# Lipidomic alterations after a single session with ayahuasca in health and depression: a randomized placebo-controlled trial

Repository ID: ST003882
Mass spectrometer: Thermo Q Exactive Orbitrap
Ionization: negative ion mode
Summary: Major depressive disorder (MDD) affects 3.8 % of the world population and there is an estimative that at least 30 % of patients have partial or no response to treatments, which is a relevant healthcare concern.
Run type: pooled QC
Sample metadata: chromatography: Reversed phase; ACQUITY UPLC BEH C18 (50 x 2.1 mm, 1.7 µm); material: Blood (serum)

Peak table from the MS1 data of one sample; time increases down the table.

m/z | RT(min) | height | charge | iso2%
362.9817 | 1.91 | 2.9e5 | - | -
582.9186 | 1.91 | 2.4e5 | - | -
194.9398 | 1.91 | 2.0e5 | - | -
715.0387 | 1.91 | 1.9e5 | - | -
567.0061 | 1.91 | 1.8e5 | - | -
545.0153 | 1.91 | 1.7e5 | - | -
344.9301 | 1.91 | 1.3e5 | - | -
578.8929 | 1.91 | 1.3e5 | - | -
440.8947 | 1.91 | 1.3e5 | - | -
664.9210 | 1.91 | 1.2e5 | - | -
522.8971 | 1.91 | 1.1e5 | - | -
492.9906 | 1.91 | 1.1e5 | - | -
627.0180 | 1.91 | 1.1e5 | - | -
426.9330 | 1.91 | 1.0e5 | - | -
327.0005 | 1.91 | 9.5e4 | - | -
153.0387 | 1.91 | 8.3e4 | - | -
446.9539 | 1.91 | 7.7e4 | - | -
331.0002 | 1.91 | 7.3e4 | - | -
124.0016 | 1.91 | 7.2e4 | - | -
176.9837 | 1.91 | 6.8e4 | - | -
200.9451 | 1.92 | 4.2e5 | - | -
127.9965 | 1.92 | 2.9e5 | - | -
255.9601 | 1.92 | 2.5e5 | 1 | -
496.8901 | 1.92 | 2.1e5 | - | -
396.8763 | 1.92 | 1.7e5 | - | -
509.0217 | 1.92 | 1.4e5 | - | -
616.8230 | 1.92 | 1.1e5 | - | -
168.0027 | 1.92 | 1.1e5 | - | -
198.9756 | 1.92 | 9.7e4 | - | -
578.8373 | 1.92 | 9.2e4 | - | -
282.9759 | 1.92 | 8.9e4 | - | -
253.1444 | 1.92 | 8.5e4 | - | -
358.8913 | 1.93 | 1.0e5 | - | -
371.1700 | 1.93 | 8.4e4 | - | -
352.9382 | 1.93 | 7.9e4 | - | -
407.1873 | 1.93 | 7.4e4 | - | -
172.1061 | 1.93 | 7.2e4 | - | -
301.2173 | 1.95 | 2.6e5 | - | -
144.0277 | 1.95 | 2.0e5 | - | -
556.8570 | 1.95 | 1.7e5 | - | -
174.0019 | 1.95 | 1.1e5 | - | -
231.1753 | 1.96 | 1.0e5 | - | -
146.9598 | 1.97 | 1.4e5 | - | -
244.0439 | 1.97 | 6.9e4 | - | -
141.0347 | 1.98 | 7.6e4 | - | -
534.8206 | 2.02 | 9.5e4 | - | -
172.9654 | 2.02 | 7.9e4 | - | -
375.8939 | 2.03 | 2.0e5 | - | -
172.9499 | 2.03 | 9.3e4 | - | -
139.0231 | 2.03 | 6.8e4 | - | -
247.1702 | 2.05 | 1.3e5 | - | -
654.8082 | 2.06 | 9.9e4 | - | -
327.1808 | 2.07 | 7.8e4 | - | -
172.9649 | 2.08 | 8.1e4 | - | -
125.8998 | 2.10 | 7.7e4 | - | -
359.2204 | 2.10 | 6.8e4 | - | -
274.9718 | 2.11 | 3.7e5 | - | -
145.0870 | 2.11 | 8.1e4 | - | -
218.9634 | 2.12 | 1.2e5 | - | -
319.0338 | 2.13 | 8.1e4 | - | -
298.2468 | 2.13 | 7.2e4 | - | -
142.9098 | 2.14 | 7.5e4 | - | -
817.5792 | 2.16 | 1.2e5 | - | -
125.9001 | 2.16 | 9.3e4 | - | -
141.0112 | 2.18 | 2.7e5 | - | -
309.2049 | 2.19 | 1.8e5 | - | -
332.8839 | 2.21 | 1.2e5 | - | -
323.1897 | 2.21 | 1.2e5 | - | -
186.1135 | 2.21 | 7.6e4 | - | -
628.7461 | 2.21 | 6.9e4 | - | -
140.9734 | 2.22 | 1.3e5 | - | -
183.0047 | 2.22 | 8.5e4 | - | -
409.2357 | 2.24 | 1.4e5 | - | -
172.9501 | 2.24 | 8.5e4 | - | -
141.0112 | 2.28 | 2.8e5 | - | -
146.9604 | 2.28 | 1.3e5 | - | -
270.9351 | 2.28 | 9.9e4 | - | -
415.2339 | 2.28 | 7.0e4 | - | -
330.9018 | 2.29 | 1.7e5 | - | -
172.9655 | 2.29 | 9.4e4 | - | -
408.8791 | 2.29 | 7.4e4 | - | -
412.9048 | 2.31 | 1.4e5 | - | -
430.8607 | 2.31 | 1.2e5 | - | -
149.0094 | 2.32 | 7.5e4 | - | -
310.9565 | 2.32 | 7.0e4 | - | -
146.9606 | 2.34 | 1.2e5 | - | -
300.9121 | 2.37 | 8.5e4 | - | -
172.9502 | 2.37 | 8.0e4 | - | -
352.9486 | 2.38 | 1.2e5 | - | -
315.9273 | 2.39 | 3.8e5 | - | -
392.9063 | 2.39 | 3.3e5 | - | -
307.1224 | 2.42 | 1.2e5 | - | -
435.8610 | 2.43 | 1.5e5 | - | -
146.9602 | 2.44 | 1.3e5 | - | -
335.2205 | 2.47 | 1.7e5 | - | -
474.9080 | 2.47 | 7.5e4 | - | -
285.2073 | 2.48 | 7.8e4 | - | -
444.8635 | 2.48 | 6.8e4 | - | -
349.2051 | 2.49 | 1.3e5 | - | -
172.9501 | 2.49 | 8.7e4 | - | -
